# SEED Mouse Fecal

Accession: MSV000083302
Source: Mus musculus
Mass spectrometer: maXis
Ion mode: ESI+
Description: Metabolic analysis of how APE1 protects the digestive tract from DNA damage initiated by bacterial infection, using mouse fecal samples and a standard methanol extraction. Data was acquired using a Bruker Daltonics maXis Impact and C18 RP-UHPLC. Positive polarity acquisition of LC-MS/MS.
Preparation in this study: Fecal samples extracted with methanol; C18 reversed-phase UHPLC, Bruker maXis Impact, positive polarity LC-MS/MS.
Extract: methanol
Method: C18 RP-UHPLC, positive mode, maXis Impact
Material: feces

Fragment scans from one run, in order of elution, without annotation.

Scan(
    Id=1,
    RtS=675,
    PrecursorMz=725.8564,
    peaks={
    380.260: 1,
    389.266: 1,
    409.282: 1,
    438.304: 1,
    438.804: 1,
    447.309: 1,
    467.327: 1,
    467.828: 1,
    496.348: 1,
    505.353: 1,
    525.370: 1,
    554.392: 1,
    563.397: 1,
    621.444: 1,
    679.485: 1,
    722.252: 1,
    722.502: 1,
    725.856: 100
}
)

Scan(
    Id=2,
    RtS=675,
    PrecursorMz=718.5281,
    peaks={
    117.096: 36,
    351.238: 42,
    380.260: 74,
    389.265: 51,
    409.283: 82,
    409.785: 35,
    438.303: 89,
    438.805: 44,
    447.309: 62,
    467.326: 100,
    467.827: 37,
    496.348: 82,
    496.849: 43,
    505.354: 40,
    525.370: 58,
    525.871: 35,
    554.393: 46,
    679.486: 34
}
)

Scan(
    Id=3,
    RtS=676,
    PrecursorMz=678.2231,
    peaks={
    123.047: 5,
    137.063: 3,
    181.091: 3,
    195.106: 2,
    197.087: 4,
    209.088: 2,
    237.119: 1,
    255.131: 2,
    269.144: 1,
    271.130: 1,
    313.173: 2,
    325.171: 1,
    329.170: 3,
    341.170: 2,
    349.206: 1,
    369.203: 2,
    676.493: 1,
    678.224: 100
}
)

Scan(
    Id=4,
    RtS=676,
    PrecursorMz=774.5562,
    peaks={
    123.047: 1,
    233.184: 1,
    395.264: 1,
    447.309: 1,
    453.310: 1,
    467.328: 1,
    496.343: 1,
    540.378: 1,
    569.400: 1,
    725.522: 6,
    725.857: 9,
    726.190: 6,
    726.523: 3,
    726.859: 1,
    737.531: 1,
    771.555: 1,
    771.884: 1,
    774.556: 100
}
)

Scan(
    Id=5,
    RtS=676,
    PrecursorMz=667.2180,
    peaks={
    123.046: 5,
    137.063: 2,
    179.075: 1,
    181.091: 3,
    193.091: 2,
    195.105: 2,
    197.086: 2,
    209.086: 2,
    211.102: 2,
    237.121: 2,
    253.117: 1,
    267.130: 1,
    311.161: 2,
    323.160: 1,
    367.191: 1,
    665.367: 2,
    665.475: 2,
    667.217: 100
}
)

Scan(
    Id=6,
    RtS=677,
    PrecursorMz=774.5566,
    peaks={
    117.096: 1,
    123.047: 1,
    175.141: 1,
    424.288: 1,
    438.305: 1,
    447.309: 1,
    467.327: 1,
    482.332: 1,
    496.346: 1,
    511.354: 1,
    725.522: 4,
    725.857: 7,
    726.191: 5,
    726.524: 2,
    726.858: 1,
    737.529: 1,
    767.537: 1,
    774.556: 100
}
)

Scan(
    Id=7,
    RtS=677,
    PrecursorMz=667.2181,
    peaks={
    123.047: 5,
    179.074: 2,
    181.091: 2,
    195.107: 2,
    197.087: 3,
    211.104: 2,
    221.126: 2,
    223.100: 2,
    237.121: 2,
    251.136: 1,
    255.129: 3,
    271.124: 2,
    309.180: 2,
    311.154: 1,
    329.170: 2,
    369.201: 2,
    665.361: 2,
    667.217: 100
}
)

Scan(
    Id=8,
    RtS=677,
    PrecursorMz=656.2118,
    peaks={
    123.047: 7,
    137.063: 4,
    181.091: 4,
    195.107: 4,
    197.087: 5,
    209.087: 4,
    223.105: 2,
    237.121: 3,
    251.135: 3,
    255.128: 2,
    267.132: 2,
    295.162: 2,
    311.160: 3,
    313.174: 2,
    341.171: 3,
    369.200: 3,
    653.327: 3,
    656.210: 100
}
)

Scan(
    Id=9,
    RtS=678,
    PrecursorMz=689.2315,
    peaks={
    123.047: 6,
    179.076: 3,
    181.090: 4,
    193.090: 3,
    195.108: 5,
    197.086: 5,
    211.104: 3,
    255.130: 5,
    329.170: 7,
    369.201: 3,
    385.199: 3,
    387.210: 3,
    656.207: 3,
    685.469: 3,
    686.464: 6,
    687.388: 3,
    687.487: 4,
    689.231: 100
}
)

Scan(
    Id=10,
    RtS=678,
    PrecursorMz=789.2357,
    peaks={
    409.281: 1,
    417.281: 1,
    438.306: 1,
    446.304: 1,
    447.313: 1,
    467.329: 1,
    475.325: 1,
    504.348: 1,
    533.370: 1,
    562.390: 1,
    789.235: 100
}
)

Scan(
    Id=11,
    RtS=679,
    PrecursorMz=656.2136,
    peaks={
    123.048: 6,
    137.063: 3,
    179.075: 2,
    179.115: 2,
    181.091: 4,
    195.111: 2,
    197.087: 3,
    209.088: 4,
    223.104: 2,
    237.117: 2,
    253.115: 2,
    253.153: 2,
    255.131: 3,
    295.168: 2,
    329.172: 4,
    341.170: 2,
    369.204: 3,
    656.213: 100
}
)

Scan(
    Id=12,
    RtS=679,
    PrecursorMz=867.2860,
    peaks={
    89.063: 1,
    175.140: 1,
    197.087: 1,
    505.343: 1,
    511.355: 1,
    563.381: 1,
    789.242: 1,
    803.910: 1,
    818.260: 1,
    818.586: 1,
    818.929: 1,
    867.287: 100
}
)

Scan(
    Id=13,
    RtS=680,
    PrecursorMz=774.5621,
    peaks={
    117.097: 1,
    395.270: 1,
    409.285: 1,
    424.293: 1,
    438.306: 1,
    453.315: 1,
    467.329: 1,
    482.337: 1,
    511.358: 1,
    540.379: 1,
    569.403: 1,
    725.528: 2,
    725.862: 3,
    726.195: 2,
    726.532: 1,
    767.550: 1,
    774.562: 100
}
)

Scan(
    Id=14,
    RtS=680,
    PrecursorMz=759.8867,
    peaks={
    117.097: 1,
    175.140: 1,
    181.094: 1,
    197.087: 1,
    329.173: 1,
    402.279: 1,
    409.287: 1,
    438.311: 1,
    460.320: 1,
    467.330: 1,
    489.345: 1,
    496.350: 1,
    505.353: 1,
    725.513: 1,
    737.534: 1,
    740.201: 1,
    740.541: 1,
    759.885: 100
}
)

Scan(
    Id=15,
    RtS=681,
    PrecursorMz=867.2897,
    peaks={
    123.047: 1,
    157.130: 1,
    211.106: 1,
    447.295: 1,
    467.329: 1,
    533.367: 1,
    534.361: 1,
    563.383: 1,
    679.486: 1,
    774.562: 1,
    774.897: 1,
    818.589: 1,
    823.264: 1,
    867.290: 100
}
)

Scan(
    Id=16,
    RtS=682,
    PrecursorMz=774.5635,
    peaks={
    424.294: 1,
    438.308: 1,
    453.317: 1,
    467.331: 1,
    482.336: 1,
    496.353: 1,
    511.359: 1,
    540.381: 1,
    569.404: 1,
    725.524: 1,
    725.862: 2,
    726.197: 1,
    774.563: 100
}
)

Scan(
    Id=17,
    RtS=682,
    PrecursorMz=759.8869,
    peaks={
    117.097: 1,
    123.048: 1,
    137.065: 1,
    186.134: 1,
    389.267: 1,
    409.288: 1,
    431.299: 1,
    438.308: 1,
    447.316: 1,
    460.324: 1,
    467.333: 1,
    489.341: 1,
    505.359: 1,
    518.364: 1,
    525.371: 1,
    547.389: 1,
    737.533: 1,
    759.887: 100
}
)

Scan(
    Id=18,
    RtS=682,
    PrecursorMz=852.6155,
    peaks={
    99.086: 1,
    175.142: 1,
    541.377: 1,
    803.915: 1,
    804.253: 1,
    852.615: 100
}
)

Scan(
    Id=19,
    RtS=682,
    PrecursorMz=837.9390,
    peaks={
    99.086: 1,
    115.081: 1,
    117.096: 1,
    123.047: 1,
    157.129: 1,
    403.265: 1,
    453.319: 1,
    467.329: 1,
    774.229: 1,
    774.563: 1,
    774.895: 1,
    788.907: 2,
    789.238: 4,
    789.572: 2,
    789.907: 2,
    790.239: 1,
    835.277: 1,
    837.940: 100
}
)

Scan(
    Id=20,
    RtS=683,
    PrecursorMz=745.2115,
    peaks={
    117.097: 1,
    123.048: 1,
    389.272: 1,
    409.288: 1,
    438.308: 2,
    447.311: 1,
    467.330: 2,
    496.355: 2,
    525.376: 1,
    554.395: 1,
    621.449: 1,
    725.526: 4,
    725.763: 1,
    725.864: 3,
    726.200: 2,
    737.539: 1,
    741.538: 1,
    745.211: 100
}
)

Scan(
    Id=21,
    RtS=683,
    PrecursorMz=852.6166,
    peaks={
    628.442: 1,
    852.616: 100
}
)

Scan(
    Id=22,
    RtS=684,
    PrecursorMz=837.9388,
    peaks={
    519.359: 1,
    526.367: 1,
    788.905: 1,
    789.241: 2,
    789.571: 1,
    789.910: 1,
    837.939: 100
}
)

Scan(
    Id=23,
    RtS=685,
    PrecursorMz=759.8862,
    peaks={
    117.097: 1,
    402.278: 1,
    409.285: 1,
    431.300: 1,
    438.307: 1,
    447.315: 1,
    460.322: 1,
    467.333: 1,
    467.833: 1,
    489.342: 1,
    496.352: 1,
    518.366: 1,
    525.374: 1,
    547.390: 1,
    737.537: 1,
    759.886: 100
}
)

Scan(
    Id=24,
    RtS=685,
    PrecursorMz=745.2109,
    peaks={
    117.097: 1,
    380.263: 1,
    389.271: 1,
    409.286: 1,
    438.307: 1,
    447.312: 1,
    467.330: 1,
    467.832: 1,
    496.350: 1,
    505.358: 1,
    525.373: 1,
    554.394: 1,
    621.444: 1,
    679.491: 1,
    725.524: 1,
    725.861: 1,
    737.536: 1,
    745.210: 100
}
)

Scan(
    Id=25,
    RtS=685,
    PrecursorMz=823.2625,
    peaks={
    115.080: 1,
    117.097: 1,
    123.048: 1,
    157.129: 1,
    186.133: 1,
    197.088: 1,
    497.341: 1,
    759.553: 1,
    759.889: 1,
    774.227: 3,
    774.563: 4,
    774.897: 3,
    775.231: 2,
    820.598: 1,
    821.268: 1,
    823.262: 100
}
)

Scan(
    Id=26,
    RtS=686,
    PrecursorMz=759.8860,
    peaks={
    409.286: 1,
    431.301: 1,
    438.308: 1,
    460.322: 1,
    467.331: 1,
    489.344: 1,
    496.351: 1,
    518.367: 1,
    547.387: 1,
    737.534: 1,
    759.886: 100
}
)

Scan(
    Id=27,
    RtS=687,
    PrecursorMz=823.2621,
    peaks={
    99.085: 1,
    117.096: 1,
    410.277: 1,
    439.300: 1,
    496.356: 1,
    497.344: 1,
    526.366: 1,
    584.408: 1,
    774.226: 1,
    774.562: 2,
    774.897: 1,
    775.228: 1,
    823.261: 100
}
)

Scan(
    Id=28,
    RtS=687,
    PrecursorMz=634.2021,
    peaks={
    123.048: 7,
    137.064: 5,
    181.093: 4,
    197.090: 6,
    209.091: 3,
    211.102: 2,
    223.104: 3,
    235.141: 3,
    237.119: 3,
    255.132: 2,
    271.126: 2,
    277.153: 2,
    295.165: 2,
    329.172: 9,
    345.164: 2,
    631.352: 3,
    631.479: 2,
    634.200: 100
}
)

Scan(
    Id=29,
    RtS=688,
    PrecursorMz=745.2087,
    peaks={
    117.097: 1,
    380.262: 1,
    389.268: 1,
    409.285: 1,
    438.307: 1,
    438.808: 1,
    447.311: 1,
    467.328: 1,
    467.831: 1,
    496.352: 1,
    496.853: 1,
    505.355: 1,
    525.372: 1,
    554.397: 1,
    621.441: 1,
    679.489: 1,
    737.531: 1,
    745.208: 100
}
)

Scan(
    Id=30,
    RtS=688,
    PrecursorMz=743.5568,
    peaks={
    117.096: 43,
    380.264: 52,
    389.268: 58,
    409.285: 81,
    438.307: 100,
    447.311: 70,
    467.330: 91,
    467.830: 48,
    496.351: 88,
    496.854: 55,
    505.356: 48,
    525.373: 67,
    525.872: 49,
    554.394: 56,
    621.443: 46,
    679.487: 65,
    737.530: 73,
    740.529: 41
}
)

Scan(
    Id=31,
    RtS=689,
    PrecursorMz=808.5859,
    peaks={
    117.097: 1,
    123.047: 1,
    417.283: 1,
    438.308: 1,
    467.327: 1,
    475.324: 1,
    744.871: 1,
    745.203: 1,
    759.551: 3,
    759.886: 5,
    760.219: 4,
    760.552: 1,
    760.884: 1,
    806.062: 1,
    806.315: 3,
    806.566: 2,
    806.818: 1,
    808.584: 100
}
)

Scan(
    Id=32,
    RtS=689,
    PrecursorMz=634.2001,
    peaks={
    123.048: 12,
    137.064: 3,
    181.091: 8,
    183.072: 3,
    197.087: 8,
    209.089: 5,
    237.120: 5,
    255.132: 6,
    267.132: 3,
    283.129: 3,
    295.163: 3,
    313.174: 3,
    329.171: 13,
    330.176: 3,
    341.170: 3,
    387.218: 3,
    631.344: 3,
    634.199: 100
}
)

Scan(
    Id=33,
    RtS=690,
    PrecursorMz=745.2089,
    peaks={
    380.264: 1,
    389.267: 1,
    409.285: 1,
    438.308: 1,
    447.313: 1,
    467.328: 1,
    467.832: 1,
    496.350: 1,
    496.852: 1,
    505.356: 1,
    525.371: 1,
    554.394: 1,
    563.400: 1,
    583.418: 1,
    621.446: 1,
    679.489: 1,
    737.532: 1,
    745.209: 100
}
)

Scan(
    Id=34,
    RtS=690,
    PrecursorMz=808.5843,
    peaks={
    117.096: 1,
    438.305: 1,
    446.302: 1,
    496.348: 1,
    504.350: 1,
    533.370: 1,
    744.868: 1,
    745.211: 1,
    759.548: 3,
    759.884: 4,
    760.219: 2,
    760.551: 1,
    760.884: 1,
    795.575: 1,
    806.310: 1,
    806.567: 1,
    806.817: 1,
    808.584: 100
}
)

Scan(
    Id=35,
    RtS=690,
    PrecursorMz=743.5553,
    peaks={
    380.262: 48,
    389.269: 52,
    409.284: 73,
    438.307: 86,
    438.808: 42,
    447.314: 64,
    467.328: 100,
    467.830: 48,
    496.353: 81,
    496.853: 48,
    505.358: 43,
    525.371: 66,
    554.393: 51,
    621.444: 50,
    679.491: 53,
    737.533: 67,
    740.273: 40,
    740.525: 48
}
)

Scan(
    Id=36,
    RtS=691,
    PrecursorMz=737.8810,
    peaks={
    117.097: 41,
    380.262: 57,
    389.269: 52,
    409.285: 89,
    409.786: 37,
    438.307: 100,
    438.808: 47,
    447.312: 62,
    467.330: 96,
    467.830: 48,
    496.351: 89,
    496.852: 42,
    505.356: 37,
    525.373: 67,
    525.876: 34,
    554.396: 56,
    583.418: 42,
    679.489: 34
}
)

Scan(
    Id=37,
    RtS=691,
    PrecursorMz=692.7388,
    peaks={
    123.048: 4,
    137.065: 2,
    181.093: 3,
    195.108: 2,
    197.087: 3,
    211.105: 2,
    237.121: 2,
    255.132: 3,
    271.129: 2,
    293.150: 1,
    311.159: 2,
    329.171: 4,
    345.169: 1,
    385.198: 3,
    387.214: 1,
    403.210: 2,
    689.232: 1,
    692.738: 100
}
)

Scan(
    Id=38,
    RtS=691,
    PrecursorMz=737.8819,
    peaks={
    117.097: 37,
    351.242: 37,
    380.264: 54,
    389.270: 47,
    409.285: 85,
    409.787: 31,
    438.308: 100,
    438.811: 33,
    447.314: 67,
    467.330: 95,
    467.832: 38,
    496.352: 72,
    496.855: 34,
    505.359: 38,
    525.374: 61,
    554.397: 43,
    583.419: 32,
    679.487: 33
}
)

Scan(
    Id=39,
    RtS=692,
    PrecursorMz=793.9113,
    peaks={
    117.097: 1,
    123.047: 1,
    197.088: 1,
    409.288: 1,
    447.315: 1,
    453.314: 1,
    467.333: 1,
    482.334: 1,
    482.836: 1,
    744.875: 7,
    745.209: 11,
    745.545: 9,
    745.878: 5,
    746.212: 2,
    774.230: 1,
    791.247: 1,
    791.580: 1,
    793.910: 100
}
)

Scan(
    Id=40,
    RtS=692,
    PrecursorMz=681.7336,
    peaks={
    123.048: 5,
    137.064: 2,
    181.095: 3,
    195.106: 2,
    197.088: 3,
    209.091: 2,
    211.105: 2,
    237.118: 2,
    255.132: 4,
    271.127: 2,
    307.170: 2,
    311.161: 2,
    325.178: 2,
    329.171: 4,
    341.176: 2,
    367.226: 2,
    679.368: 2,
    681.733: 100
}
)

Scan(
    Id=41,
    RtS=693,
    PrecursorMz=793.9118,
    peaks={
    409.284: 1,
    424.292: 1,
    438.310: 1,
    447.315: 1,
    453.315: 1,
    467.328: 1,
    482.335: 1,
    511.359: 1,
    540.379: 1,
    554.396: 1,
    737.538: 1,
    744.877: 5,
    745.210: 8,
    745.544: 6,
    745.880: 3,
    746.214: 1,
    791.249: 1,
    793.911: 100
}
)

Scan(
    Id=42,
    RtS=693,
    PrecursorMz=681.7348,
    peaks={
    123.047: 3,
    137.064: 3,
    193.095: 2,
    195.110: 2,
    197.088: 4,
    209.090: 2,
    211.106: 2,
    237.123: 1,
    251.137: 2,
    253.114: 1,
    255.133: 3,
    271.127: 2,
    285.142: 2,
    323.160: 1,
    325.179: 2,
    341.171: 2,
    403.214: 2,
    681.735: 100
}
)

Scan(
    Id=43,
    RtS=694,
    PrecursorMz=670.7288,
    peaks={
    123.048: 7,
    137.064: 8,
    181.092: 5,
    183.073: 3,
    193.092: 3,
    195.108: 2,
    197.089: 3,
    209.089: 4,
    211.106: 3,
    237.121: 3,
    251.137: 3,
    253.115: 3,
    255.132: 4,
    295.166: 4,
    329.172: 6,
    341.174: 3,
    367.226: 3,
    670.727: 100
}
)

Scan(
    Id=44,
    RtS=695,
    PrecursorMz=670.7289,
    peaks={
    123.049: 6,
    137.064: 4,
    181.093: 4,
    193.092: 2,
    195.110: 3,
    197.087: 2,
    209.090: 2,
    223.106: 4,
    237.121: 3,
    251.136: 2,
    253.153: 2,
    255.134: 3,
    295.165: 2,
    311.160: 2,
    313.178: 3,
    329.173: 4,
    369.204: 2,
    670.728: 100
}
)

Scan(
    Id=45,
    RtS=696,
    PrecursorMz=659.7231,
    peaks={
    123.048: 7,
    137.065: 4,
    181.091: 5,
    193.092: 3,
    195.111: 4,
    197.089: 7,
    211.105: 4,
    223.107: 4,
    237.122: 3,
    255.132: 5,
    267.131: 3,
    313.179: 3,
    329.173: 7,
    367.190: 3,
    369.212: 3,
    656.635: 9,
    657.641: 6,
    659.720: 100
}
)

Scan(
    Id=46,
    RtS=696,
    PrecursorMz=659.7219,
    peaks={
    123.048: 10,
    137.064: 5,
    179.076: 3,
    181.094: 5,
    195.109: 5,
    197.089: 4,
    209.089: 4,
    223.104: 3,
    237.122: 4,
    255.133: 5,
    295.165: 3,
    329.174: 8,
    341.175: 3,
    343.187: 3,
    369.209: 3,
    656.635: 12,
    657.627: 5,
    659.721: 100
}
)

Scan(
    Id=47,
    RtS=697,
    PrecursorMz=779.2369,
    peaks={
    117.097: 1,
    123.048: 1,
    175.141: 1,
    209.088: 1,
    380.266: 1,
    402.277: 1,
    403.217: 1,
    431.301: 1,
    433.300: 1,
    447.314: 1,
    460.324: 1,
    467.329: 1,
    489.348: 1,
    496.350: 1,
    679.492: 1,
    759.894: 1,
    760.226: 1,
    779.236: 100
}
)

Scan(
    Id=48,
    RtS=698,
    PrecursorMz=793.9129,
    peaks={
    395.269: 1,
    409.287: 1,
    424.294: 1,
    438.307: 1,
    453.318: 1,
    482.335: 1,
    511.359: 1,
    540.382: 1,
    744.876: 1,
    745.212: 2,
    745.549: 1,
    745.879: 1,
    793.913: 100
}
)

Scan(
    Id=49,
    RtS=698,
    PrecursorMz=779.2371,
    peaks={
    117.097: 1,
    123.049: 1,
    197.088: 1,
    209.090: 1,
    255.134: 1,
    402.277: 1,
    409.288: 1,
    431.299: 1,
    438.308: 1,
    447.311: 1,
    460.320: 1,
    467.334: 1,
    489.343: 1,
    518.367: 1,
    547.390: 1,
    737.532: 1,
    759.564: 1,
    779.236: 100
}
)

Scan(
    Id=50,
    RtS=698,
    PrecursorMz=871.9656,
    peaks={
    117.097: 1,
    123.047: 1,
    137.065: 1,
    175.143: 1,
    197.088: 1,
    209.092: 1,
    211.106: 1,
    541.368: 1,
    628.439: 1,
    744.875: 1,
    793.908: 1,
    808.249: 1,
    808.589: 1,
    822.931: 1,
    823.266: 2,
    823.596: 1,
    869.469: 1,
    871.965: 100
}
)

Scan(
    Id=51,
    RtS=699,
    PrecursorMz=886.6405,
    peaks={
    115.081: 1,
    117.096: 1,
    123.049: 1,
    137.065: 1,
    193.096: 1,
    209.089: 1,
    237.121: 1,
    418.275: 1,
    438.307: 1,
    779.230: 1,
    793.573: 1,
    793.906: 1,
    842.279: 1,
    842.607: 1,
    842.947: 1,
    857.286: 1,
    857.620: 1,
    886.640: 100
}
)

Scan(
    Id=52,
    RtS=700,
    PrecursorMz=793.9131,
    peaks={
    424.293: 1,
    453.317: 1,
    482.339: 1,
    511.360: 1,
    569.405: 1,
    744.877: 1,
    745.211: 1,
    745.548: 1,
    793.912: 100
}
)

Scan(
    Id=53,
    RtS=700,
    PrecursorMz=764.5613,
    peaks={
    175.142: 1,
    409.285: 1,
    438.309: 1,
    467.331: 2,
    496.353: 1,
    496.858: 1,
    525.377: 1,
    737.535: 1,
    744.876: 3,
    745.212: 3,
    745.541: 1,
    745.880: 1,
    762.038: 4,
    762.289: 6,
    762.540: 5,
    762.790: 4,
    763.042: 2,
    764.560: 100
}
)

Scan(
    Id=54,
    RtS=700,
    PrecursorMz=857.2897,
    peaks={
    117.099: 1,
    123.050: 1,
    157.131: 1,
    175.141: 1,
    475.326: 1,
    490.337: 1,
    496.356: 1,
    584.411: 1,
    793.576: 1,
    793.916: 1,
    794.247: 1,
    808.257: 1,
    808.591: 3,
    808.925: 2,
    809.261: 1,
    854.293: 1,
    854.616: 1,
    857.289: 100
}
)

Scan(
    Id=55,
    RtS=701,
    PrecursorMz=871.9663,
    peaks={
    117.098: 1,
    157.131: 1,
    425.282: 1,
    468.317: 1,
    512.344: 1,
    525.375: 1,
    779.564: 1,
    823.599: 1,
    871.965: 100
}
)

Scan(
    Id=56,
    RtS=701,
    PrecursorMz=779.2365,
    peaks={
    380.266: 1,
    409.285: 1,
    431.301: 1,
    438.310: 1,
    447.316: 1,
    460.323: 1,
    467.331: 1,
    489.343: 1,
    496.353: 1,
    518.370: 1,
    525.374: 1,
    547.387: 1,
    576.407: 1,
    737.537: 1,
    779.236: 100
}
)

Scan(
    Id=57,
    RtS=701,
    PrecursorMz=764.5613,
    peaks={
    380.263: 1,
    389.267: 1,
    409.288: 1,
    438.309: 2,
    447.317: 1,
    467.327: 1,
    496.350: 1,
    525.377: 1,
    554.397: 1,
    621.447: 1,
    744.879: 1,
    745.211: 1,
    762.037: 2,
    762.288: 3,
    762.540: 3,
    762.790: 2,
    763.040: 1,
    764.560: 100
}
)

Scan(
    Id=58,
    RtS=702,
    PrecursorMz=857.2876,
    peaks={
    123.049: 1,
    175.141: 1,
    197.088: 1,
    467.326: 1,
    497.348: 1,
    548.380: 1,
    635.446: 1,
    793.574: 1,
    808.254: 1,
    808.584: 1,
    808.924: 1,
    809.254: 1,
    809.588: 1,
    853.619: 1,
    854.629: 1,
    855.288: 1,
    855.488: 1,
    857.288: 100
}
)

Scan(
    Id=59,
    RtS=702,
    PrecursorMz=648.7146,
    peaks={
    123.049: 8,
    179.078: 3,
    181.092: 5,
    183.070: 2,
    193.091: 3,
    195.110: 4,
    197.089: 7,
    209.088: 3,
    211.109: 3,
    223.106: 2,
    237.122: 4,
    251.137: 2,
    255.132: 4,
    311.161: 2,
    329.173: 5,
    341.174: 2,
    343.189: 3,
    648.714: 100
}
)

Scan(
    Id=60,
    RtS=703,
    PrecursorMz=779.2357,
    peaks={
    409.287: 1,
    431.301: 1,
    438.310: 1,
    460.322: 1,
    467.331: 1,
    489.344: 1,
    496.353: 1,
    518.366: 1,
    525.374: 1,
    776.796: 1,
    777.051: 1,
    779.235: 100
}
)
